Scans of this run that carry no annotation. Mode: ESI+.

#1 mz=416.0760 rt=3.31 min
          MZ      rel_int
-------------------------
     91.0580           12
    100.0778            3
    105.0728            4
    107.0886            3
    109.0710            5
    111.0553            7
    116.0576            8
    117.0738            6
    119.0882          100
    120.0929            9
    123.9127            2
    149.9507           10
    150.9517            3
    151.9384            4
    167.9596            3
    210.9535            4
    212.9532            3
    264.9886            2
    266.0035            3

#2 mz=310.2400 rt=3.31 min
          MZ      rel_int
-------------------------
     81.0734            2
    107.0860            2
    110.0642            3
    137.1354            2
    140.0569            6
    149.0250            5
    157.0841            4
    167.0641           14
    168.0746            2
    181.0748            3
    183.1047            2
    185.0777            6
    188.1257            3
    192.8764            6
    209.8776          100
    210.7898            2
    210.8783           16
    211.8784            8
    226.0857            2
    227.8858           38
    228.8916            7
    240.1175            3
    245.8963            7
    250.8985            3
    270.9083            2

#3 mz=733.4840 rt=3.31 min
          MZ      rel_int
-------------------------
    173.0835            1
    176.1098            1
    215.0893            3
    217.1067            1
    259.1213            8
    261.1331            2
    303.1489           17
    305.1602            5
    347.1731           17
    348.1786            1
    349.1729            1
    349.1862            1
    349.2003            1
    391.2021           15
    392.2050            2
    393.2177            2
    435.2242            7
    436.2295            2
    437.2399            2
    453.3152            1
    479.2549            3
    481.2589            1
    482.3023            1
    497.3508            2
    504.7567            1
    523.2825            5
    524.2773            1
    525.2784            1
    585.4135            2
    719.4530            1
    733.4819          100

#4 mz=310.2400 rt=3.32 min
          MZ      rel_int
-------------------------
     73.0319            2
    107.0511            2
    107.0882            2
    135.0847            2
    140.0538            6
    164.0702            4
    167.0667           15
    185.0687            4
    191.0702            3
    209.8781          100
    210.8836           15
    211.8750            7
    212.8893            3
    227.8894           47
    228.8909            4
    228.9780            6
    229.8738            3
    229.8880            5
    240.1090            3
    245.9004            4
    248.1234            3
    250.9060            4
    251.9004            3
    286.9265            2

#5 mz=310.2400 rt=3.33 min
          MZ      rel_int
-------------------------
     65.0422            2
    109.0656            3
    109.1076            3
    140.0490            5
    149.0267            3
    167.0628           17
    168.0667            5
    181.1264            4
    185.0770            7
    186.1303            2
    192.8759            5
    207.8894            2
    209.8786          100
    210.8783           16
    211.8743           10
    211.8925            3
    227.8894           29
    228.8954            6
    229.8845            8
    234.0626            3
    245.9058            9
    250.9066            6
    268.9149            3
    286.9319            2

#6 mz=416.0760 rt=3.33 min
          MZ      rel_int
-------------------------
     91.0569           10
    111.0578            2
    117.0698            6
    119.0886          100
    120.0922           11

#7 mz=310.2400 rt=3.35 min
          MZ      rel_int
-------------------------
     91.0596            2
     95.0916            2
     97.0648            2
    140.0575            3
    149.0271            7
    167.0729            5
    174.1287            2
    192.8745            4
    197.0602            2
    198.9401            3
    209.8785          100
    210.8597            3
    210.8830           13
    211.8775            9
    227.8906           26
    228.8902            2
    230.8839            3
    245.9022            4
    248.9004            2
    250.9092            4
    252.0710            3
    268.9171            2

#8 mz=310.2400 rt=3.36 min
          MZ      rel_int
-------------------------
     93.0720            3
     99.0676            3
    116.0546            2
    140.0526            4
    149.9228            2
    167.0657            4
    192.8674            6
    198.1347            2
    205.9081            3
    209.8772          100
    210.8821           13
    211.8778            3
    212.8939            2
    227.8869           17
    228.8942            6
    229.8853            2
    245.9011            6
    246.9059            2
    250.9070            4
    268.9289            3

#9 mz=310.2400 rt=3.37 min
          MZ      rel_int
-------------------------
     77.0435            3
     88.0245            5
     91.0588            2
    105.0731            3
    106.0778            4
    116.0519            4
    132.0870            6
    141.0754            2
    159.0703            2
    166.9976            2
    167.0597            9
    174.1246            2
    193.8730            3
    197.1289            2
    198.9328            2
    209.8777          100
    210.8824           24
    211.8782            4
    227.8899           46
    228.8916            7
    229.8873            3
    245.8923            2
    250.9035            8
    268.9193            4

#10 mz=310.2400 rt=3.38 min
          MZ      rel_int
-------------------------
     81.0752            2
    105.0710            4
    157.0946            2
    163.0889            2
    167.0753            6
    192.8652            5
    209.8778          100
    210.8874           11
    211.8711            7
    211.8828            2
    225.0657            2
    227.8875           25
    229.8877            2
    250.9057            3

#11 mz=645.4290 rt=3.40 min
          MZ      rel_int
-------------------------
    110.0732            3
    143.0889            2
    145.0724            2
    174.1300            2
    215.0969            4
    216.0963            2
    217.1062            2
    235.1175            5
    253.1761            1
    259.1227           18
    261.1400            6
    266.1229            2
    268.1417            3
    303.1460           16
    305.1554            3
    314.2798            4
    347.1743           21
    348.1706            6
    349.1937            4
    350.1829            2
    363.2476            2
    371.2295            3
    391.2020           24
    392.2047            3
    393.2162            6
    407.8879            3
    413.2800            1
    435.2278           61
    436.2245            7
    437.2351            2
    453.3237            2
    505.9529            2
    583.4140            2
    585.3922            3
    645.4316          100

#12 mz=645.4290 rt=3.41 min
          MZ      rel_int
-------------------------
    105.0762            4
    132.0795            4
    154.1263            4
    174.1360            3
    191.1300            3
    215.0933            5
    216.1172            5
    217.0983            3
    234.0881            2
    235.1241            7
    239.1646            4
    259.1212            5
    261.1322            4
    295.1677            3
    298.2609            3
    303.1499           17
    304.1380            7
    305.1563           10
    345.1538            2
    347.1772           24
    391.2005           31
    392.2008            5
    393.2167            3
    398.7799            3
    408.2860            2
    429.8294            3
    435.2257          100
    435.4525            3
    436.2341           23
    437.2349            4
    437.2810            3
    474.2830            2
    538.2518            3
    645.4295           96

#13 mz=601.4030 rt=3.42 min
          MZ      rel_int
-------------------------
     96.0486            4
    154.1656            3
    159.0737            2
    171.0687            3
    174.0760            6
    208.1380            2
    212.1184            3
    215.0932            9
    216.0969            2
    259.1209           34
    259.2290            2
    260.1258            4
    261.1393           11
    263.1252            3
    303.1472           42
    304.1503            5
    304.1643            2
    305.1523            2
    305.1702            3
    305.1854            2
    320.0069            2
    330.1515            2
    347.1745           17
    348.1713            8
    349.1817            5
    360.1562            2
    391.1999           26
    392.1960            6
    393.2019            4
    409.3024            3
    453.3240            3
    486.7835            2
    511.2812            2
    541.3691            2
    543.3223            3
    601.3989          100

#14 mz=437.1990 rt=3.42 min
          MZ      rel_int
-------------------------
    116.0659            4
    119.0925            4
    148.9843            6
    149.0264            5
    157.0966            4
    158.0943            4
    159.0676            4
    166.0755            4
    167.9987            5
    173.1224            4
    174.1013            4
    174.1279            4
    198.9781            4
    199.1333            5
    204.0956            8
    207.9870            4
    211.8991            4
    212.1503            8
    221.1425            4
    227.1333            5
    230.9187            4
    279.1512           10
    285.1989            4
    294.2293            4
    297.2530            6
    303.1297            4
    306.1671            5
    318.1766            7
    320.3020           11
    323.1901            5
    335.1392            4
    341.1323            4
    354.8742            4
    409.2141            5
    416.2445            8
    437.2013          100

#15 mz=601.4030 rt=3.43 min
          MZ      rel_int
-------------------------
     91.0629            1
    100.0795            1
    131.0851            2
    151.0886            1
    169.0605            4
    173.0754            2
    190.1782            1
    215.0909            4
    215.1143            2
    259.1173           25
    260.1319            4
    261.1344            2
    303.1486           15
    304.1461            1
    304.1617            2
    305.1663            4
    347.1724           26
    347.3181            2
    348.1773            7
    349.1501            2
    349.1827            3
    349.2033            4
    360.1008            1
    364.2561            1
    374.3028            3
    389.1963            4
    391.1978           48
    392.1990            8
    393.2057            2
    393.2333            6
    441.2874            3
    443.0438            2
    453.3257            4
    478.0572            2
    502.2109            3
    601.4036          100

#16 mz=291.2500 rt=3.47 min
          MZ      rel_int
-------------------------
     77.0405           21
     78.0440            3
     79.0599           27
     81.0725           39
     82.0753            9
     84.0836            5
     88.0203            3
     91.0573           27
     93.0727           22
     95.0886           39
     96.0915            5
     98.0644            6
     98.0998           45
    103.0570           10
    105.0728          100
    106.0749            6
    107.0882           34
    108.0871            3
    109.1021           12
    111.1225            3
    112.1144            4
    119.0874           20
    119.0966            5
    120.0799            9
    120.0924            4
    121.1007           11
    123.1187            5
    126.0966           11
    129.0731            3
    133.1097            3
    138.1236            6
    141.1015            3
    149.1384           16
    174.1307            7
    175.1552            4
    257.1590            5

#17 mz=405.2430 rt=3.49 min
          MZ      rel_int
-------------------------
    105.0729            7
    119.0794            3
    128.0605            8
    129.0688            3
    129.0830            3
    136.0658           45
    137.0703            2
    143.0879            4
    144.0853            3
    153.0632            3
    153.0798            3
    154.0689            4
    155.0791            5
    156.0727            3
    157.0963            4
    170.1000          100
    171.1031           18
    172.1118            7
    179.1363            5
    185.1121            3
    196.1143            3
    214.1240            2
    233.0848            4
    262.1099            3
    276.1297            4
    277.1407            5
    286.1142            3
    288.1307            3
    289.1069           21
    290.1312            3
    303.1415           27
    304.1285            3
    305.1555           92
    306.1292            4
    306.1627            8
    317.9966            3

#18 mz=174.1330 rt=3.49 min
          MZ      rel_int
-------------------------
     59.9945            8
     60.9934            5
     77.0412           12
     88.0240          100
     89.0259           12
     90.0474            5
     91.0600           25
     95.0886            4
     96.0790            5
    103.0570            8
    104.0510            8
    105.0673            4
    106.0692            4
    115.0566           16
    116.0563           20
    116.0643            6
    117.0605           36
    118.0606            3
    118.0707           12
    119.9951            6
    127.0594            4
    128.0620            5
    130.0720           39
    131.0739            4
    131.9333            5
    132.0801            4
    133.0760            4
    140.0538            4
    144.0836           30
    145.0864            4
    158.0977            4
    159.0801           21
    159.1008            8
    172.1267            5

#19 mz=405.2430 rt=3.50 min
          MZ      rel_int
-------------------------
     91.0560            3
    115.0587            4
    117.0744            2
    119.0371            3
    122.0577            3
    127.0586            3
    128.0644           16
    129.0755            6
    130.0707            4
    130.0846            3
    136.0633           37
    143.0886            5
    153.0699            4
    155.0740            5
    159.1080            3
    170.1001          100
    171.1019           14
    172.1109            5
    214.1264            3
    260.1012            3
    276.1237            6
    289.1246            5
    290.1294            7
    303.1386           25
    304.1499           14
    305.1566           77
    306.1591            9
    379.7419            4

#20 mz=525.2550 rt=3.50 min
          MZ      rel_int
-------------------------
    115.0581            3
    117.0741            2
    128.0637            2
    129.0741            5
    131.0879            2
    133.1011            3
    213.0923            2
    217.1244           12
    241.0884            6
    407.2242          100
    408.2275           22
    409.2318            3

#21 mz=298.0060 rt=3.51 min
          MZ      rel_int
-------------------------
     68.0526           21
     73.0547            4
     81.0626            4
     82.0655            4
     84.0830           10
     84.1152            5
     88.0248           59
     93.0774           11
     97.0663            4
    102.0505           10
    105.0650            5
    109.0325            7
    116.0573          100
    121.1047            6
    128.1399            8
    130.0644            5
    131.0935            9
    150.0849            4
    156.1412            9
    157.0926           20
    163.1111            5
    167.0836            9
    168.0872            5
    169.1702            5
    170.0630           14
    171.1145            4
    173.1314            5
    183.1041            5
    186.1248            9
    200.1083            9
    207.0509            4
    228.1415            6
    239.1200            5
    240.0961            5
    255.0871            5
    268.2046            6

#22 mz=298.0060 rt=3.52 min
          MZ      rel_int
-------------------------
     59.9913            9
     88.0243          100
     97.0719            4
     97.0848            4
    100.0798            7
    101.0578            6
    102.0372            6
    108.0870            8
    116.0593           57
    117.0542            7
    117.0672            5
    118.0476            4
    122.0127           10
    124.0704            4
    128.0663            4
    138.0786            6
    140.1510           17
    156.1401            8
    157.0933           12
    157.1097            6
    160.0671            6
    167.0696            4
    170.1049            5
    171.1088            4
    178.0797            4
    180.0997            4
    182.0804            4
    182.0981           19
    184.0749            9
    184.1189            6
    186.1376            4
    194.1479            5
    198.1319            5
    211.1457            9
    212.1569            7
    269.2272            5

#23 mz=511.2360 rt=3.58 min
          MZ      rel_int
-------------------------
     77.0414            3
     81.0751            3
     91.0571            4
    105.0753            5
    123.0759            2
    128.0645            2
    129.0734            3
    133.1046            3
    136.0669            2
    153.0699            2
    155.0882            3
    165.0752            3
    171.1204            2
    179.0907            3
    195.1298            4
    217.1223            6
    241.0885           10
    259.1205           10
    261.1288            2
    407.2260          100
    408.2274           13

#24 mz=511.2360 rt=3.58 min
          MZ      rel_int
-------------------------
     91.0551            3
     93.0739            3
    105.0728            4
    115.0574            4
    117.0723            7
    129.0744            4
    133.0692            3
    153.0756            2
    155.0851            8
    156.1004            3
    166.0766            3
    171.1206            4
    183.0835            4
    217.1237           11
    241.0907            8
    259.1182            9
    261.1327            3
    262.1139            2
    263.1223            4
    358.7982            3
    407.2258          100
    408.2284           14
    409.2425            4

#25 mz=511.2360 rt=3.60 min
          MZ      rel_int
-------------------------
     91.0551            5
     95.0884            3
     97.0247            3
    105.0726            9
    107.0890            3
    115.0583            3
    129.0747           11
    133.1062            8
    141.0748            4
    143.0838            8
    145.0991            3
    155.0882            4
    166.0837            2
    171.1181            3
    173.1004            3
    174.1284            2
    183.0876            4
    196.1179            3
    213.0923            5
    217.1242            4
    218.1226            6
    241.0902           11
    259.1188           15
    295.2044            2
    407.2277          100
    408.2290           15
    409.2274            5
    410.2537            2

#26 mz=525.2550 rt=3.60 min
          MZ      rel_int
-------------------------
     81.0670            8
     96.0823            5
    105.0678           13
    109.1068           11
    110.0790           10
    117.0706            8
    120.0937            7
    125.0775           26
    131.0909           10
    141.0752           11
    143.0893           14
    144.0765           19
    145.0691            6
    155.0903           14
    157.0978           10
    173.0996           10
    174.1257            7
    181.0906           14
    183.0762            7
    213.1039            6
    217.1141            8
    236.1397            5
    237.0822            5
    241.1068           19
    258.1051            5
    282.1676            7
    315.1824            5
    317.1317            8
    380.3036            5
    385.0475            7
    396.2554            5
    407.2267          100
    408.2346           27
    421.2406            9
    437.2481            8
    507.4402            8

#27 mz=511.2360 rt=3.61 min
          MZ      rel_int
-------------------------
     77.0386            4
     81.0697            2
     91.0553            6
     93.0727            5
    105.0738            9
    117.0768            4
    127.0589            3
    133.1044            2
    142.0826            2
    145.1031            3
    147.1195            4
    155.0886            4
    157.0676            5
    165.0738            5
    166.0748            2
    169.1161            2
    205.0972            3
    217.1250           18
    218.1301            3
    241.0895           10
    259.1220           16
    261.1433            3
    261.2552            3
    284.3261            2
    303.1474            3
    329.1562            3
    343.2487            2
    407.2260          100
    408.2248           23
    408.2515            8

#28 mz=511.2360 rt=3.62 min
          MZ      rel_int
-------------------------
     79.0585            4
     91.0609            2
     93.0718            3
    105.0708            6
    107.0914            3
    117.0734            4
    129.0717            4
    131.0901            4
    136.0703            3
    138.1356            2
    143.0846            4
    150.1199            4
    153.9772            3
    155.0845            5
    202.1456            4
    207.1479           10
    217.1171            4
    217.1312            4
    219.1308            4
    241.0810            4
    242.0474            4
    242.0953            4
    259.1214           12
    260.1251            2
    281.1866            4
    303.1467            4
    308.0984            3
    329.1771            5
    329.1940            3
    353.7348            3
    376.3336            4
    407.2256          100
    408.2288           13
    408.2709            3
    410.2177            3
    450.2582            2

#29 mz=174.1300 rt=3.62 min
          MZ      rel_int
-------------------------
     71.9312            5
     78.0338            6
     88.0289            5
     90.0487           10
     91.0583           25
     93.0632            8
    103.0527            5
    104.0530            5
    106.0686            4
    107.0356            5
    108.0740            5
    115.0573           21
    117.0627           73
    118.0683           35
    120.0911            4
    121.0916            5
    127.0574            7
    128.0573            7
    129.0765            6
    130.0715           38
    131.0776           17
    132.0804           10
    136.0069            8
    142.0793           11
    143.0756           21
    144.0830          100
    145.0934           14
    147.0620            5
    150.0432            4
    158.1054           27
    159.0979            9
    160.1106            4
    172.1148            5
    174.1293            5

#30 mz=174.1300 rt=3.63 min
          MZ      rel_int
-------------------------
     62.0223            7
     77.0427           10
     88.0277            5
     91.0583           39
     93.0591            7
     95.0662            6
    102.0515            6
    105.0744            5
    115.0532           11
    117.0619            5
    117.0725           10
    118.0605            6
    118.0716           10
    119.0419            5
    119.0669            5
    127.0410            6
    127.0547            5
    128.0612            5
    130.0648           41
    131.0736           11
    132.0854            6
    132.0964           10
    135.1078            8
    141.0733            6
    142.0698            5
    142.0882            5
    143.0758           16
    144.0843          100
    145.0824            5
    145.0924           10
    148.0303            6
    158.0940           33
    158.1032           26
    158.1077           21
    159.1101           17
    163.0042            9

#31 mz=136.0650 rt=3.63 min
          MZ      rel_int
-------------------------
     67.0327            8
     77.0430            4
     78.0206            4
     80.9779            4
     82.0406            7
     92.0277           18
     97.0371            4
    119.0395          100
    119.0833            5
    120.0376           12

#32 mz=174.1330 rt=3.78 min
          MZ      rel_int
-------------------------
     77.0419           31
     78.0428            3
     81.0735            3
     90.0486            8
     90.9469            4
     91.0566           39
     92.0546            9
     94.0623           11
    103.0533            5
    105.0711            5
    106.0674           28
    108.0849            5
    115.0563            4
    117.0611           36
    118.0699            8
    119.0731           29
    120.0879            3
    125.0093            6
    127.0566           18
    128.0487            8
    128.0687            3
    130.0659           28
    130.0753           17
    131.0768            8
    132.0715            5
    132.0842           13
    141.0733            6
    142.0662            4
    143.0734           30
    144.0851          100
    145.0884           41
    146.1013            7
    150.0961            3
    156.0808            4
    158.0998           62
    159.1038           20

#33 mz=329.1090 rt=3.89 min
          MZ      rel_int
-------------------------
    108.0235           41
    127.0538            8
    133.0674           29
    135.0951            7
    136.0166           13
    137.0241            7
    145.0790            7
    150.1011            8
    153.0216            9
    157.9808           16
    158.0972           18
    164.0949            9
    167.9969            7
    169.0673           22
    171.1089            7
    175.1296            8
    185.1022            8
    209.8798           87
    210.8800           40
    211.8843            6
    217.0045            8
    218.9868           16
    227.8909           17
    228.8913           18
    229.8687            7
    240.0821           20
    241.0858            7
    268.0805           93
    269.0835           26
    285.0836           11
    295.0662            7
    296.0742          100
    297.0766           10
    314.0837           10
    315.0822           14
    327.1876            7

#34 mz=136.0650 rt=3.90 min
          MZ      rel_int
-------------------------
     67.0342            3
     77.0399            4
     91.0555            3
     92.0259           23
     93.0327            4
    109.0107            5
    109.0508            4
    119.0389          100
    119.1169            3
    122.0604           12

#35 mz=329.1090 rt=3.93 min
          MZ      rel_int
-------------------------
     83.0325           13
    107.0628           14
    108.0253           23
    108.0830            9
    115.0612           15
    122.1027            9
    133.0808           16
    134.0698            8
    135.0953           54
    136.0092           11
    136.0179           11
    149.0800           33
    149.9136            9
    152.0193           17
    154.0268            8
    158.0947            9
    164.1023           10
    169.0661            9
    209.8741          100
    210.8787           54
    211.8706           22
    227.8884           52
    228.8885           28
    241.0726            9
    245.9052           17
    246.0089           11
    254.0779            8
    256.0697           13
    268.0759           56
    269.0706           13
    271.0739            8
    284.0794           10
    296.0741           21
    297.0818           13
    302.1795           13
    314.0854            8

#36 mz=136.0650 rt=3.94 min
          MZ      rel_int
-------------------------
     65.0141            6
     77.0152           22
     80.9800            6
     82.0376            6
     92.0271           47
     93.0280            4
     94.0362           16
    111.1279            7
    119.0387          100
    120.0401           10
    136.0678           12

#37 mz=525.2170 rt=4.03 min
          MZ      rel_int
-------------------------
    117.0588           16
    120.0824            3
    128.0675            3
    131.0700            5
    135.0801            6
    136.0470            3
    136.1218            3
    161.0952            7
    163.1554            3
    173.0999           14
    174.1253            8
    186.2375            3
    188.1157            3
    199.1180            3
    202.1248            5
    212.1298            3
    220.0230            3
    229.9237            4
    234.1076            4
    246.1681            4
    272.1083            3
    290.1400            3
    293.1515            3
    302.1024            3
    309.2545            4
    363.2441            4
    377.0942            4
    383.3308            4
    384.1922            3
    407.2324            5
    407.7797            3
    408.2226            4
    409.2238            8
    465.1929          100
    466.1954           31
    525.2173           41

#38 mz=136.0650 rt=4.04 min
          MZ      rel_int
-------------------------
     63.0287            6
     64.0348            6
     67.0333            6
     67.0433            6
     92.0279           20
     92.0362            6
     93.0260           17
     93.0732            6
     97.0486            5
    119.0376          100
    136.0611            8

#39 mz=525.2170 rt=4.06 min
          MZ      rel_int
-------------------------
     88.0825            7
     95.0521            5
    117.0585           65
    118.0601            6
    126.0938            5
    128.0692            5
    128.1043            8
    135.0844           43
    137.0521            5
    145.0672           10
    147.0733            6
    173.1037           39
    174.1336            8
    191.1103           13
    201.0767            7
    212.0934            6
    219.1226            5
    219.1784            5
    221.1046            6
    224.0182           16
    231.9074            7
    239.0499            5
    245.1330            7
    250.0755            5
    400.2407            6
    407.2206           39
    425.4756            5
    453.2505           13
    465.1950          100
    465.2205           22
    466.1967           21
    466.2229            5
    467.1801            9
    468.2057            6
    495.9765            5
    525.2177           36

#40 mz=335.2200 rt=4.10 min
          MZ      rel_int
-------------------------
     77.0401            9
     81.0731           16
     95.0912           12
    106.0682           64
    107.0529           24
    119.0713           18
    122.0592            8
    134.1017           39
    135.0183            9
    135.0840           14
    135.1014           14
    143.0734           41
    146.0674           11
    157.0943           12
    158.1008           18
    162.0943          100
    163.0970            9
    171.0966           17
    171.1112           44
    172.1138           17
    175.1387           27
    184.1188           11
    186.1314           12
    198.1324           18
    214.1643           19
    221.1250            9
    225.1584           11
    263.1273            8
    276.8961           17
    289.1419           13
    290.1480           21
    303.1466           15
    305.1687           54
    316.1873            8
    319.1835           37
    323.1823           11

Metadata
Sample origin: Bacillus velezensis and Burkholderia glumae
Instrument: Xevo G2 Q-Tof
Preparation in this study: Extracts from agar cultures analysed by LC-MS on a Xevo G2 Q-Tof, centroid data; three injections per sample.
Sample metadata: treatment: co-culture with B. glumae; setting: co-culture zone, B. velezensis side
Data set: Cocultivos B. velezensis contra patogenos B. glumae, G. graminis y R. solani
